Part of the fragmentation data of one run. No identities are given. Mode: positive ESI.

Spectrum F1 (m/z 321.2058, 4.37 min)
pk 85.0678 1418; pk 99.0436 1246; pk 105.0742 1107; pk 119.0862 1211; pk 182.0898 1177; pk 241.0707 1107; pk 291.2110 1626; pk 319.1417 1142; pk 319.1905 3425; pk 321.2018 10000

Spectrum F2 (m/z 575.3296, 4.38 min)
pk 139.0743 3163; pk 363.2130 2978; pk 387.2371 3211; pk 437.2466 4094; pk 521.2986 3351; pk 537.3503 5209; pk 572.3373 5583; pk 572.8514 3070; pk 573.2990 10000; pk 573.3446 7816

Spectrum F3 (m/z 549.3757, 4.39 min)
pk 184.0730 2152; pk 227.1378 894; pk 333.2123 894; pk 336.1845 960; pk 377.1925 1423; pk 533.2989 960; pk 546.3438 1076; pk 547.2867 3594; pk 547.3615 7681; pk 549.3749 10000

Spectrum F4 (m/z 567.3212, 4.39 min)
pk 123.0428 479; pk 133.0879 596; pk 214.1137 571; pk 301.1017 453; pk 365.1720 453; pk 449.2921 731; pk 564.3568 3560; pk 565.3027 2024; pk 565.3697 10000; pk 567.3137 1368

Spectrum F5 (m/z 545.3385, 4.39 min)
pk 119.0838 3098; pk 125.0955 3640; pk 153.0930 4077; pk 193.1517 3098; pk 387.2346 4238; pk 489.3668 3967; pk 507.3690 3369; pk 525.2830 3098; pk 543.3209 8208; pk 545.3414 10000

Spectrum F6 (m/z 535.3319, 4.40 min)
pk 143.1078 838; pk 191.1085 919; pk 213.1120 1109; pk 249.1496 838; pk 263.0794 797; pk 335.1857 1365; pk 475.2640 1041; pk 515.2940 1041; pk 532.2602 1203; pk 533.3062 10000

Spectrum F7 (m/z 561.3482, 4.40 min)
pk 125.0968 3404; pk 151.1119 2873; pk 173.1190 2927; pk 245.1448 3990; pk 265.1399 2978; pk 445.2587 3723; pk 527.3214 2766; pk 545.3424 5586; pk 559.2675 8458; pk 559.3154 10000

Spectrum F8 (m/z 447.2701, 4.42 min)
pk 95.0858 2035; pk 203.1293 2407; pk 227.1308 1978; pk 241.1432 4441; pk 245.1364 2092; pk 429.2502 4155; pk 429.3004 1461; pk 445.2160 2292; pk 445.2645 3840; pk 447.2702 10000

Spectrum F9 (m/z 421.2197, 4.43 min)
pk 191.1062 831; pk 209.0967 748; pk 211.0983 864; pk 233.1134 3538; pk 361.2452 731; pk 385.2400 847; pk 403.2654 980; pk 419.2409 9702; pk 419.2719 5000; pk 421.2238 10000

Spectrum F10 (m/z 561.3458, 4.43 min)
pk 143.1024 913; pk 145.1019 858; pk 193.1198 790; pk 335.1861 817; pk 447.2701 1117; pk 543.3217 1008; pk 547.3687 831; pk 559.2531 776; pk 559.3232 4182; pk 561.3385 10000

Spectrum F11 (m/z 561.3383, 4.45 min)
pk 85.0657 853; pk 121.0624 1055; pk 145.1036 825; pk 361.2198 1326; pk 447.2752 1136; pk 501.2638 1096; pk 543.3537 880; pk 558.3304 1096; pk 559.3273 4331; pk 561.3383 10000

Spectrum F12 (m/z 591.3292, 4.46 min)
pk 125.0944 3279; pk 173.1181 1869; pk 193.1159 1935; pk 387.2356 2065; pk 537.3558 2262; pk 573.3264 2361; pk 573.3676 1968; pk 588.3705 2361; pk 589.3243 4360; pk 591.3292 10000

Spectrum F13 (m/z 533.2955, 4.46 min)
pk 131.0831 1978; pk 277.1801 1951; pk 333.1451 2474; pk 334.2044 2364; pk 388.2414 1731; pk 417.2320 2171; pk 419.2448 3050; pk 475.2728 1951; pk 478.2896 2280; pk 531.2953 10000

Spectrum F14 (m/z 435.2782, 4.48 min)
pk 229.1464 1242; pk 232.0804 636; pk 319.1889 1320; pk 377.2285 760; pk 399.2402 1335; pk 400.2410 823; pk 417.2709 1211; pk 418.2548 652; pk 419.2356 792; pk 433.2565 10000

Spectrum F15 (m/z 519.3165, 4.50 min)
pk 121.1028 2030; pk 125.0586 1602; pk 191.1449 1752; pk 359.2384 1431; pk 387.2339 1474; pk 461.2810 1774; pk 501.3110 1987; pk 503.3417 1859; pk 517.2719 6750; pk 517.3152 10000

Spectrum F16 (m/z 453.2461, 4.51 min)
pk 99.0446 1479; pk 159.1181 1233; pk 235.1759 1343; pk 276.0952 1233; pk 336.1882 1178; pk 351.1760 1616; pk 401.2943 1123; pk 435.2865 1644; pk 451.2625 6465; pk 453.2455 10000

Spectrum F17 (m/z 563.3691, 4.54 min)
pk 133.0820 636; pk 177.1102 1123; pk 209.1557 628; pk 267.1558 675; pk 363.2090 809; pk 447.2706 699; pk 543.2924 824; pk 547.3555 628; pk 560.3133 809; pk 561.3400 10000

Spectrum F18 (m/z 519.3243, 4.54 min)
pk 87.0430 601; pk 145.1001 662; pk 195.1032 625; pk 197.1379 797; pk 275.1323 613; pk 419.2475 601; pk 501.3242 601; pk 517.2792 3640; pk 517.3135 5762; pk 519.3274 10000

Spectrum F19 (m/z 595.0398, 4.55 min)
pk 95.0500 1628; pk 127.0744 2086; pk 133.0868 1658; pk 177.1139 1857; pk 267.1478 2372; pk 379.2044 2971; pk 591.3209 1686; pk 592.3513 2372; pk 593.3246 10000; pk 593.3644 5459

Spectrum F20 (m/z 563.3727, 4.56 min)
pk 111.0805 1072; pk 227.1323 950; pk 373.1802 670; pk 401.2177 841; pk 447.2797 938; pk 465.2847 694; pk 543.2798 1291; pk 545.3492 1157; pk 560.3248 1267; pk 561.3389 10000

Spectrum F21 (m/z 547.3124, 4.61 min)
pk 171.1022 3482; pk 227.1305 5000; pk 231.1231 3178; pk 359.2085 7985; pk 369.2323 2957; pk 387.2070 3232; pk 529.3040 2985; pk 544.3518 2514; pk 545.3085 6577; pk 545.3472 10000

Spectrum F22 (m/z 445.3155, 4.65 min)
pk 133.0659 6628; pk 155.1123 4821; pk 183.1388 5304; pk 189.1264 7473; pk 245.1266 5063; pk 256.1588 5183; pk 293.2140 5425; pk 347.1867 5183; pk 349.2257 4700; pk 443.2297 10000

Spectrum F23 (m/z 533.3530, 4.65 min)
pk 104.1042 2666; pk 177.1113 2175; pk 184.0736 7297; pk 193.1259 2070; pk 517.3119 2246; pk 518.3259 4665; pk 530.3477 4735; pk 531.2421 2246; pk 531.2891 10000; pk 531.3314 6842

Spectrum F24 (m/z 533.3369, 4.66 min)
pk 184.0733 10000; pk 193.1186 3482; pk 249.1541 3215; pk 373.2250 3126; pk 515.3102 4864; pk 516.3241 4285; pk 518.3192 3793; pk 530.2684 4864; pk 531.2939 8927; pk 531.3438 6293

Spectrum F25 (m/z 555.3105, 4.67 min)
pk 109.0981 1041; pk 121.0638 1041; pk 133.0855 2277; pk 227.1306 1772; pk 395.1975 1772; pk 409.2219 1203; pk 539.3509 1187; pk 552.3152 975; pk 553.2934 1805; pk 555.3115 10000

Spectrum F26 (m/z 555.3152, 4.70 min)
pk 89.0579 1222; pk 123.0794 1181; pk 143.1088 1080; pk 245.1382 1405; pk 521.3427 1242; pk 535.2800 1059; pk 552.3282 1630; pk 553.2937 2585; pk 553.3497 1588; pk 555.3178 10000

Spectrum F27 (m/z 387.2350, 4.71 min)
pk 119.0868 1177; pk 193.1573 1661; pk 219.0983 1177; pk 225.0875 1211; pk 234.1191 1454; pk 304.1374 1246; pk 335.3025 1211; pk 385.1964 2629; pk 385.2393 1592; pk 387.2343 10000

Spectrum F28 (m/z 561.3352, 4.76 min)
pk 213.1106 1251; pk 227.1302 1731; pk 373.2209 1451; pk 387.2381 2490; pk 401.2206 1251; pk 445.2590 1318; pk 503.2968 1265; pk 543.3210 2144; pk 559.3260 6670; pk 561.3402 10000

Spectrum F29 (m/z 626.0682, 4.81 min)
pk 133.0842 345; pk 245.9342 377; pk 246.9194 403; pk 289.9460 345; pk 477.9954 367; pk 541.0089 563; pk 622.0255 2251; pk 623.0323 10000; pk 623.3325 491; pk 624.0380 1655

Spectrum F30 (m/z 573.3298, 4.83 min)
pk 89.0582 6636; pk 133.0862 10000; pk 227.1280 6992; pk 243.1218 5928; pk 245.1492 5840; pk 555.3154 7432; pk 571.2902 7700; pk 571.3265 8940; pk 571.3722 6904; pk 573.3368 7612

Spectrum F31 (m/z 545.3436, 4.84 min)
pk 83.0859 1025; pk 95.0880 1085; pk 149.1350 1085; pk 165.1293 1223; pk 193.1211 1342; pk 227.1281 1578; pk 489.3251 1065; pk 527.3578 1381; pk 543.3224 3650; pk 545.3467 10000

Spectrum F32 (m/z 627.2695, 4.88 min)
pk 89.0587 2306; pk 227.1314 1940; pk 245.0695 2156; pk 439.1617 2091; pk 457.1750 3040; pk 609.3577 1487; pk 624.0327 10000; pk 625.0259 1768; pk 625.3269 2781; pk 627.2733 8018

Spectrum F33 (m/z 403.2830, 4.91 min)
pk 131.0684 1446; pk 184.1011 1486; pk 207.1368 2049; pk 227.1335 1929; pk 249.1864 1325; pk 345.2375 3776; pk 395.1696 1446; pk 401.2267 4819; pk 401.2804 2370; pk 403.2789 10000

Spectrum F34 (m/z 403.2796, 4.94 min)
pk 107.0888 769; pk 156.0495 769; pk 167.1083 769; pk 289.1887 1235; pk 345.2537 1053; pk 357.1980 1316; pk 388.2295 992; pk 401.2323 3198; pk 401.2643 2571; pk 403.2827 10000

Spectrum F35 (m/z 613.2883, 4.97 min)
pk 133.0838 2004; pk 167.1067 1532; pk 168.1028 1670; pk 227.1255 1729; pk 425.1849 3145; pk 427.2352 1473; pk 597.3337 1886; pk 611.3045 3772; pk 611.3499 7407; pk 613.2896 10000

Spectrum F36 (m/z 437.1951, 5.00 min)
pk 133.0975 522; pk 145.0934 358; pk 155.1085 388; pk 239.1468 440; pk 279.1819 429; pk 414.0676 378; pk 421.2733 562; pk 434.2932 429; pk 435.2731 5664; pk 437.1965 10000

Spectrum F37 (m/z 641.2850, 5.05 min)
pk 133.0842 1963; pk 189.1121 1644; pk 227.0555 1794; pk 227.1276 3794; pk 228.1262 1477; pk 245.0676 4263; pk 263.0818 2935; pk 453.1778 3926; pk 639.3375 3103; pk 641.2841 10000

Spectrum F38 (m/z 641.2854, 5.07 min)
pk 89.0612 1610; pk 133.0829 2209; pk 227.0629 2734; pk 227.1305 3745; pk 245.0709 3052; pk 263.0773 3408; pk 453.1768 4607; pk 471.1891 2603; pk 639.3407 2360; pk 641.2868 10000

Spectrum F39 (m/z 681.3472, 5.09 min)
pk 89.0587 1936; pk 133.0851 1055; pk 177.1089 968; pk 184.0691 1272; pk 219.1214 983; pk 642.2920 1098; pk 678.4171 1156; pk 679.3870 3684; pk 679.4551 5244; pk 681.3486 10000

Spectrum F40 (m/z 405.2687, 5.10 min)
pk 127.1111 806; pk 165.0905 853; pk 214.0993 735; pk 215.1103 1541; pk 263.1550 1398; pk 279.1981 758; pk 282.0602 877; pk 362.2612 829; pk 403.2626 3389; pk 405.2685 10000

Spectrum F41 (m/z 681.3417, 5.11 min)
pk 89.0604 1095; pk 184.0693 1127; pk 227.1311 1030; pk 360.2770 1013; pk 678.4094 1160; pk 679.3210 1226; pk 679.3663 2026; pk 679.4081 2646; pk 679.4584 7583; pk 681.3445 10000

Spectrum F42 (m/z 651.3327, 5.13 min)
pk 87.0791 1565; pk 109.1001 1904; pk 128.0929 2075; pk 133.0849 3367; pk 209.1561 1599; pk 335.2098 1837; pk 368.2256 2245; pk 648.4129 1735; pk 649.3609 7246; pk 651.3351 10000

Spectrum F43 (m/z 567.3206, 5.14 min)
pk 119.0826 1074; pk 133.0865 1116; pk 143.1061 1157; pk 184.1058 1116; pk 221.1522 1322; pk 287.1501 1178; pk 564.3527 7192; pk 565.2875 1405; pk 565.3642 6572; pk 567.3185 10000

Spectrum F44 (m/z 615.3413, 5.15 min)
pk 133.0850 7183; pk 153.0908 4094; pk 155.1107 4429; pk 227.1252 7720; pk 239.1326 4363; pk 579.3111 5034; pk 597.3304 8257; pk 612.3497 7651; pk 613.3452 8994; pk 615.3386 10000

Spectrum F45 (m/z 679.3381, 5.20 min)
pk 133.0868 2520; pk 184.0748 4824; pk 189.1135 1626; pk 191.1228 1680; pk 245.1505 1409; pk 437.2563 2222; pk 675.4174 1572; pk 676.3545 1735; pk 677.4220 4473; pk 679.3307 10000

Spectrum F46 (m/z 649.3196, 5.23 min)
pk 115.0734 1277; pk 133.0865 1836; pk 145.1082 1238; pk 249.1123 1377; pk 475.2238 1218; pk 645.3656 1577; pk 646.4071 1836; pk 647.3415 1797; pk 647.4008 4971; pk 649.3164 10000

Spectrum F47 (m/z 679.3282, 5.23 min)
pk 89.0596 2610; pk 124.0799 2299; pk 184.0737 1987; pk 185.0825 2112; pk 676.3664 2081; pk 676.4125 1987; pk 677.3184 1863; pk 677.4080 5933; pk 677.4490 3508; pk 679.3292 10000

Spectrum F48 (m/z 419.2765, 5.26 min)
pk 95.0844 538; pk 153.0627 498; pk 207.1742 471; pk 298.1771 431; pk 323.1671 498; pk 401.2722 915; pk 410.2119 565; pk 417.2574 2046; pk 417.3210 511; pk 419.2771 10000

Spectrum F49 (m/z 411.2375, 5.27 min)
pk 97.1016 1039; pk 131.0849 1350; pk 137.1035 1247; pk 149.1329 1844; pk 191.1522 1013; pk 205.1182 1143; pk 211.0910 1065; pk 309.2535 1143; pk 409.2523 2130; pk 411.2340 10000

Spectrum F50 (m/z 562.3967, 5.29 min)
pk 99.0459 2089; pk 135.0795 2226; pk 335.1820 2191; pk 377.2321 2157; pk 403.1988 2124; pk 447.2697 5000; pk 505.3142 3492; pk 527.3768 2260; pk 559.3268 10000; pk 560.3232 5821

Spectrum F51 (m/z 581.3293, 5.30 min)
pk 101.0604 1305; pk 133.0843 1702; pk 135.1191 1096; pk 143.1077 1119; pk 243.1465 1492; pk 275.1252 1399; pk 337.1937 1935; pk 578.3493 1912; pk 579.3433 5386; pk 581.3283 10000

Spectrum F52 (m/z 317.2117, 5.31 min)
pk 134.0700 413; pk 147.1208 645; pk 169.1018 421; pk 197.1321 710; pk 215.1431 463; pk 271.2065 612; pk 272.2151 430; pk 279.2300 504; pk 299.1984 661; pk 317.2129 10000

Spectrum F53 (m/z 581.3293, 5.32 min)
pk 89.0672 705; pk 133.0878 734; pk 167.0932 806; pk 175.1160 748; pk 213.1074 777; pk 227.1307 806; pk 409.2210 1281; pk 578.3359 1986; pk 579.3439 3828; pk 581.3322 10000

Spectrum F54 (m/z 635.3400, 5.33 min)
pk 133.0848 1113; pk 227.1317 1082; pk 317.2159 1144; pk 319.1685 773; pk 319.2217 881; pk 417.2686 804; pk 597.2883 788; pk 632.3580 1854; pk 633.3677 3555; pk 635.3427 10000

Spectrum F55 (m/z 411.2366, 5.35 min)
pk 93.0672 693; pk 98.9880 713; pk 135.1143 855; pk 173.1291 754; pk 173.1769 733; pk 175.1112 896; pk 257.0377 1161; pk 393.3425 957; pk 409.2307 774; pk 411.2345 10000

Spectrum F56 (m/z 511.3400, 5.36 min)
pk 107.0858 1046; pk 128.0585 553; pk 147.1217 825; pk 165.1279 714; pk 167.1074 533; pk 191.1451 604; pk 477.3894 523; pk 493.3176 684; pk 509.3183 684; pk 511.3405 10000

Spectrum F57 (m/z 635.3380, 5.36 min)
pk 189.1140 1161; pk 225.1230 993; pk 227.1259 1010; pk 319.2210 1515; pk 327.1181 842; pk 335.2187 791; pk 447.2385 1077; pk 632.3459 1482; pk 633.3687 4309; pk 635.3376 10000

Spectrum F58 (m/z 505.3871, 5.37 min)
pk 95.0884 561; pk 225.0996 2290; pk 226.1027 623; pk 350.3174 6841; pk 351.3195 1853; pk 471.3520 953; pk 502.3022 638; pk 503.3009 4097; pk 503.3313 4158; pk 505.3840 10000

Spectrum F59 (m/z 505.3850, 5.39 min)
pk 95.0895 760; pk 149.0938 772; pk 191.1071 698; pk 225.0980 3113; pk 350.3163 9512; pk 351.3183 2610; pk 488.3412 748; pk 503.3266 5269; pk 503.3818 1042; pk 505.3860 10000

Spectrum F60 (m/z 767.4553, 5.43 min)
pk 133.0909 1533; pk 147.1022 1327; pk 184.0742 1327; pk 227.1255 1716; pk 353.2303 1418; pk 511.3291 1716; pk 765.3814 1533; pk 765.4272 2357; pk 765.4991 1716; pk 767.4571 10000

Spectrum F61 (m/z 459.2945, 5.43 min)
pk 111.0791 741; pk 147.1119 793; pk 282.2776 706; pk 351.2086 952; pk 357.2335 706; pk 443.2971 970; pk 454.7656 706; pk 457.2518 917; pk 457.2962 1305; pk 459.2884 10000

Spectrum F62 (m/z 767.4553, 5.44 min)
pk 133.0851 755; pk 184.0834 830; pk 191.1229 843; pk 398.2287 742; pk 479.2718 692; pk 579.3466 893; pk 763.4705 679; pk 765.4417 2327; pk 765.4948 1610; pk 767.4590 10000

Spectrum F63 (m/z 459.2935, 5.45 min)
pk 151.1089 1088; pk 195.1133 898; pk 235.1465 945; pk 249.1847 851; pk 251.0938 898; pk 430.8023 898; pk 443.3162 993; pk 457.2958 2482; pk 457.3474 922; pk 459.2898 10000

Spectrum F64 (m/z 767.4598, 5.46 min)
pk 89.0603 647; pk 153.0897 682; pk 178.1183 587; pk 437.2187 826; pk 579.3508 1688; pk 679.3523 563; pk 764.4333 874; pk 765.4414 2827; pk 765.5213 718; pk 767.4684 10000

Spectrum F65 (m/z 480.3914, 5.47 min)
pk 81.0674 851; pk 199.1691 988; pk 200.1041 1067; pk 281.2947 1838; pk 350.3190 5654; pk 351.3143 1396; pk 405.1642 999; pk 478.2922 692; pk 478.4020 1453; pk 480.3892 10000

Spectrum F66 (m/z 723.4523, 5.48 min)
pk 87.0614 1058; pk 133.0821 1183; pk 191.1404 1017; pk 227.1258 1204; pk 691.4426 975; pk 707.4409 1287; pk 720.4335 2200; pk 721.3722 1619; pk 721.4399 3215; pk 723.4482 10000

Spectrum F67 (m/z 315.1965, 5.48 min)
pk 131.0833 388; pk 145.0673 331; pk 187.1133 5645; pk 188.1156 348; pk 199.1101 741; pk 211.1500 348; pk 213.1276 1067; pk 227.1422 517; pk 279.2373 388; pk 315.1927 10000

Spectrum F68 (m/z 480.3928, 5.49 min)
pk 149.0991 448; pk 199.1665 887; pk 200.1035 1479; pk 201.1055 634; pk 281.2916 634; pk 350.3152 4236; pk 351.3210 1082; pk 478.2868 465; pk 478.4164 600; pk 480.3926 10000

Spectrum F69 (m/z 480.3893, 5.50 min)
pk 165.0940 426; pk 199.1711 635; pk 200.1060 936; pk 282.2857 576; pk 350.3164 3215; pk 351.3177 609; pk 477.3055 773; pk 478.2847 452; pk 478.4175 1637; pk 480.3915 10000

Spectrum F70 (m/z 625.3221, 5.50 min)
pk 245.9371 293; pk 247.9338 312; pk 331.9542 293; pk 393.9703 400; pk 475.9942 386; pk 477.9907 387; pk 540.0070 1006; pk 558.0156 316; pk 622.0289 10000; pk 623.0309 2296

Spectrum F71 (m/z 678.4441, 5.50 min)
pk 130.0959 4869; pk 190.1144 4251; pk 195.1175 5134; pk 212.0500 3540; pk 267.1649 3808; pk 470.2628 3629; pk 675.3983 10000; pk 676.3455 5488; pk 676.4479 4780; pk 678.4468 6639

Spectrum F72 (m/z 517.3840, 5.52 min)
pk 113.0633 1482; pk 189.1114 1407; pk 189.1587 1711; pk 415.2618 1938; pk 423.2411 1558; pk 499.3127 1711; pk 501.3208 2585; pk 514.3066 1749; pk 515.2990 9278; pk 515.3666 10000

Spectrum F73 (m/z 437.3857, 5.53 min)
pk 110.0689 221; pk 113.0700 237; pk 155.0835 305; pk 157.0979 1277; pk 158.1025 217; pk 282.2756 253; pk 435.2672 546; pk 435.3225 1156; pk 435.3703 1036; pk 437.3840 10000

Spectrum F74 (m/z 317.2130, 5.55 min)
pk 159.1143 1683; pk 171.1162 1448; pk 187.1107 2727; pk 242.1916 1515; pk 253.1924 1582; pk 271.2086 2222; pk 299.2032 1919; pk 300.2027 1482; pk 315.1964 1750; pk 317.2129 10000

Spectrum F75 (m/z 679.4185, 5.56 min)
pk 95.0844 541; pk 184.0758 569; pk 231.1526 468; pk 358.2043 504; pk 491.3142 1477; pk 492.3105 633; pk 676.4393 706; pk 677.3651 1487; pk 677.4127 1349; pk 679.4208 10000

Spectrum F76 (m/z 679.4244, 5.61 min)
pk 89.0605 677; pk 137.0964 1071; pk 175.1104 667; pk 184.0728 732; pk 491.3141 1694; pk 635.3765 547; pk 676.3700 699; pk 676.4124 1311; pk 677.3714 4863; pk 679.4183 10000

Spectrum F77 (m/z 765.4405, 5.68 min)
pk 125.0952 1345; pk 177.1109 1035; pk 227.2040 1884; pk 228.2107 1263; pk 231.1321 1056; pk 437.2715 1139; pk 577.3153 1077; pk 762.4685 1656; pk 763.4237 2236; pk 765.4405 10000

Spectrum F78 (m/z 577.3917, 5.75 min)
pk 133.0832 532; pk 149.0964 521; pk 232.1511 510; pk 235.1335 445; pk 245.1277 424; pk 267.1519 576; pk 291.1876 630; pk 479.2455 510; pk 575.3254 1628; pk 577.3908 10000

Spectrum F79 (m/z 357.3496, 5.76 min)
pk 97.0693 1197; pk 99.0819 1244; pk 119.0884 1197; pk 246.2338 1723; pk 259.1192 1292; pk 282.2779 10000; pk 283.2884 3302; pk 318.1783 1770; pk 355.2789 2824; pk 357.3469 8947

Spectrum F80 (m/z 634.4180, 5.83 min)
pk 142.0872 1534; pk 154.0845 3481; pk 210.1168 1741; pk 436.3457 1652; pk 454.3523 10000; pk 455.3564 3376; pk 472.3594 3643; pk 631.3651 2654; pk 632.3553 1475; pk 632.3925 2330

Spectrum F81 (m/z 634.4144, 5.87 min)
pk 142.0847 2158; pk 154.0854 3618; pk 307.2628 2888; pk 311.1979 2222; pk 454.3535 10000; pk 455.3583 2190; pk 472.3691 3301; pk 631.3416 2031; pk 631.4111 4126; pk 632.3953 2603

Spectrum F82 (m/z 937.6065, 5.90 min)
pk 133.0827 284; pk 307.2658 330; pk 325.3206 720; pk 326.3218 464; pk 369.2389 183; pk 712.3755 179; pk 933.6382 397; pk 935.5015 207; pk 935.5818 214; pk 937.6047 10000

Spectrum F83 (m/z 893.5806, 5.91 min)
pk 282.2771 142; pk 307.2642 202; pk 325.3232 737; pk 326.3206 294; pk 779.4781 200; pk 889.5536 148; pk 889.6382 326; pk 890.6389 216; pk 891.5413 252; pk 893.5794 10000

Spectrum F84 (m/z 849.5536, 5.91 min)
pk 184.0733 402; pk 185.0781 247; pk 325.3191 1533; pk 326.2944 186; pk 326.3262 247; pk 735.4500 206; pk 845.5532 240; pk 846.5598 206; pk 847.4767 189; pk 849.5562 10000

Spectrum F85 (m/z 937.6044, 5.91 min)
pk 307.2673 211; pk 308.2723 240; pk 325.3184 651; pk 639.3588 220; pk 754.4714 172; pk 823.4932 185; pk 933.6398 710; pk 934.6592 285; pk 935.5184 152; pk 937.6071 10000

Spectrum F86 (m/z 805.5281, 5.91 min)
pk 307.2551 181; pk 325.3265 563; pk 415.1718 268; pk 433.1978 317; pk 757.3889 159; pk 801.4931 204; pk 802.5380 219; pk 803.4502 306; pk 803.5078 200; pk 805.5287 10000

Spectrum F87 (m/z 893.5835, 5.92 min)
pk 325.3214 876; pk 326.3262 196; pk 779.4841 173; pk 795.5263 135; pk 889.5538 166; pk 889.6251 438; pk 890.5272 176; pk 890.6300 315; pk 891.4919 139; pk 893.5814 10000

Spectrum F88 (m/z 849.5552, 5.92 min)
pk 124.9983 139; pk 184.0732 219; pk 325.3211 1331; pk 326.3242 316; pk 344.3853 148; pk 845.4571 248; pk 845.6006 267; pk 846.4810 190; pk 847.4891 155; pk 849.5554 10000

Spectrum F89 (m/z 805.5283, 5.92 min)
pk 307.2606 348; pk 308.2696 293; pk 325.3224 1014; pk 507.2649 220; pk 801.4988 231; pk 801.5352 223; pk 801.5685 297; pk 802.4968 359; pk 803.4600 300; pk 805.5279 10000

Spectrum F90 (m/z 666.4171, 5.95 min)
pk 133.0835 1776; pk 177.1119 655; pk 221.1382 755; pk 243.1540 1421; pk 307.2576 865; pk 655.4256 1454; pk 663.3983 2520; pk 663.9545 2308; pk 664.4407 4495; pk 666.4139 10000

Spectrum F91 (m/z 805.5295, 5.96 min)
pk 89.0607 577; pk 159.1094 442; pk 325.3228 2133; pk 326.3286 342; pk 507.2833 306; pk 622.8991 442; pk 755.4050 536; pk 803.4503 430; pk 803.4930 560; pk 805.5262 10000

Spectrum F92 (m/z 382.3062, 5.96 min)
pk 107.0882 302; pk 127.0494 3965; pk 144.0767 10000; pk 145.0781 703; pk 159.1183 333; pk 239.2326 438; pk 341.2146 1744; pk 359.2278 962; pk 360.2238 382; pk 382.3086 5103

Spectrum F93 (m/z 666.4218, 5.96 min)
pk 85.1022 608; pk 89.0621 999; pk 133.0861 1825; pk 155.0962 634; pk 307.2625 739; pk 655.4360 895; pk 663.4102 1807; pk 663.9401 2798; pk 664.4337 2328; pk 666.4191 10000

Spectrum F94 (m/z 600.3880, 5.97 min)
pk 85.1002 2747; pk 89.0579 4038; pk 133.0866 7936; pk 177.1121 7770; pk 199.1269 3515; pk 221.1386 3324; pk 563.3510 2609; pk 589.3788 3846; pk 597.8955 8184; pk 598.4044 10000

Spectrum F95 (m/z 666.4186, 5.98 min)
pk 89.0603 878; pk 133.0854 1327; pk 177.1136 920; pk 221.1357 793; pk 655.4217 829; pk 663.3697 822; pk 663.4290 983; pk 663.9336 2205; pk 664.4388 2465; pk 666.4155 10000

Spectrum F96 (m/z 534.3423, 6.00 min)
pk 89.0603 848; pk 133.0845 1685; pk 177.1120 743; pk 188.1062 599; pk 221.1375 693; pk 378.3520 1302; pk 531.3326 1048; pk 531.3594 1169; pk 532.3515 1059; pk 534.3397 10000

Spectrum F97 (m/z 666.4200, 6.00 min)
pk 89.0579 1160; pk 133.0854 1133; pk 177.1140 912; pk 199.1234 557; pk 232.1294 516; pk 655.4229 570; pk 663.4011 979; pk 663.9402 2347; pk 664.4350 2334; pk 666.4152 10000

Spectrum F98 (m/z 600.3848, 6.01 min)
pk 89.0574 493; pk 133.0867 1570; pk 155.0988 479; pk 177.1130 1100; pk 199.1257 617; pk 589.3820 483; pk 597.3737 663; pk 597.8938 1141; pk 598.3972 1270; pk 600.3787 10000

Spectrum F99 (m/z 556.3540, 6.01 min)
pk 89.0596 1448; pk 133.0852 1492; pk 177.1113 1514; pk 221.1385 886; pk 227.2002 943; pk 545.8710 580; pk 553.3445 664; pk 553.8561 916; pk 554.3796 1022; pk 556.3518 10000

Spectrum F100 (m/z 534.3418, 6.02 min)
pk 89.0586 1228; pk 133.0848 1104; pk 146.0932 483; pk 177.1124 1447; pk 199.1255 591; pk 378.3456 834; pk 531.3682 1527; pk 531.8525 762; pk 532.3641 945; pk 534.3375 10000
